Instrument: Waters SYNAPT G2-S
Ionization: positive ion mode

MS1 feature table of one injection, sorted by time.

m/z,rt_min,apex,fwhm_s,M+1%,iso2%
245.080,2.81,1.5e3,70,-,-
201.164,2.81,1.2e3,37,-,-
128.062,2.89,2.8e3,15,-,-
217.085,2.89,2.3e3,15,-,-
489.192,2.89,2.1e3,33,-,-
193.086,2.89,2.0e3,24,-,-
339.142,2.89,1.9e3,29,-,-
280.117,2.89,1.7e3,50,-,-
157.102,2.89,1.4e3,17,-,-
199.148,2.89,1.4e3,33,-,-
335.147,2.89,1.1e3,25,-,-
291.084,2.89,7.4e2,29,-,-
325.128,2.89,7.4e2,29,-,-
171.117,2.89,7.3e2,49,-,-
465.172,2.89,6.4e2,32,-,-
296.154,2.89,5.8e2,25,-,-
159.117,2.94,1.8e3,77,-,-
421.146,2.94,1.7e3,52,-,-
277.068,2.94,1.3e3,41,-,-
143.086,2.94,1.1e3,52,-,-
109.102,2.94,1.1e3,74,-,-
153.068,2.94,1.0e3,20,-,-
235.095,3.00,2.2e3,49,-,-
274.107,3.00,1.7e3,24,-,-
469.204,3.00,1.7e3,69,-,-
325.162,3.00,9.5e2,36,-,-
266.103,3.08,2.9e3,40,-,-
255.120,3.08,2.6e3,36,-,-
295.151,3.08,2.5e3,52,-,-
311.182,3.08,2.3e3,20,-,-
219.174,3.08,1.4e3,20,-,-
323.146,3.08,1.4e3,45,-,-
439.123,3.08,1.3e3,37,-,-
396.168,3.14,2.9e3,29,-,-
278.136,3.14,2.6e3,12,-,-
220.133,3.14,2.4e3,12,-,-
295.116,3.14,2.2e3,32,-,-
405.114,3.14,2.0e3,28,-,-
253.141,3.14,1.8e3,33,-,-
279.120,3.14,1.7e3,78,-,-
313.109,3.14,1.2e3,45,-,-
339.177,3.14,1.1e3,42,-,-
195.087,3.14,6.8e2,135,-,-
293.103,3.14,5.3e2,65,-,-
469.166,3.22,2.7e3,21,-,-
323.156,3.22,2.6e3,37,-,-
399.164,3.22,2.6e3,13,-,-
467.151,3.22,9.0e2,45,-,-
231.100,3.28,2.9e3,17,-,-
298.164,3.28,2.6e3,37,-,-
411.162,3.28,1.5e3,37,-,-
119.050,3.28,1.1e3,32,-,-
260.090,3.36,2.8e3,28,-,-
173.132,3.36,2.6e3,25,-,-
219.138,3.36,2.4e3,15,-,-
173.096,3.36,2.1e3,20,-,-
192.101,3.36,2.0e3,24,-,-
465.169,3.36,1.9e3,12,-,-
249.146,3.36,1.6e3,61,-,-
252.123,3.36,1.4e3,25,-,-
227.070,3.36,5.7e2,20,-,-
235.058,3.42,2.6e3,32,-,-
425.178,3.42,2.1e3,20,-,-
273.167,3.42,1.9e3,20,-,-
253.105,3.42,1.8e3,28,-,-
235.092,3.42,1.6e3,37,-,-
293.172,3.42,1.3e3,49,-,-
455.223,3.42,1.3e3,28,-,-
242.082,3.42,9.6e2,32,-,-
337.161,3.42,9.2e2,70,-,-
371.132,3.42,8.3e2,28,-,-
201.956,3.42,6.0e2,57,-,-
136.931,3.42,5.9e2,175,-,-
287.146,3.48,2.8e3,15,-,-
259.095,3.48,2.5e3,28,-,-
229.141,3.48,2.2e3,20,-,-
232.099,3.48,1.0e3,57,-,-
428.158,3.48,8.6e2,37,-,-
339.123,3.56,2.8e3,15,-,-
269.136,3.56,2.8e3,17,-,-
145.065,3.56,2.4e3,17,-,-
175.148,3.56,2.1e3,17,-,-
117.070,3.56,1.7e3,20,-,-
431.187,3.56,1.2e3,32,-,-
233.152,3.56,1.2e3,20,-,-
301.075,3.56,1.1e3,37,-,-
152.062,3.56,9.9e2,12,-,-
309.167,3.56,7.0e2,48,-,-
287.092,3.56,6.0e2,28,-,-
292.118,3.56,5.1e2,33,-,-
163.075,3.62,3.2e3,13,-,-
177.164,3.62,2.8e3,17,-,-
447.196,3.62,2.2e3,32,-,-
253.179,3.62,2.1e3,20,-,-
125.096,3.62,1.7e3,37,-,-
427.230,3.62,6.0e2,17,-,-
269.079,3.69,1.2e3,28,-,-
285.131,3.69,8.2e2,45,-,-
463.124,3.69,6.9e2,21,-,-
153.128,3.69,6.6e2,33,-,-
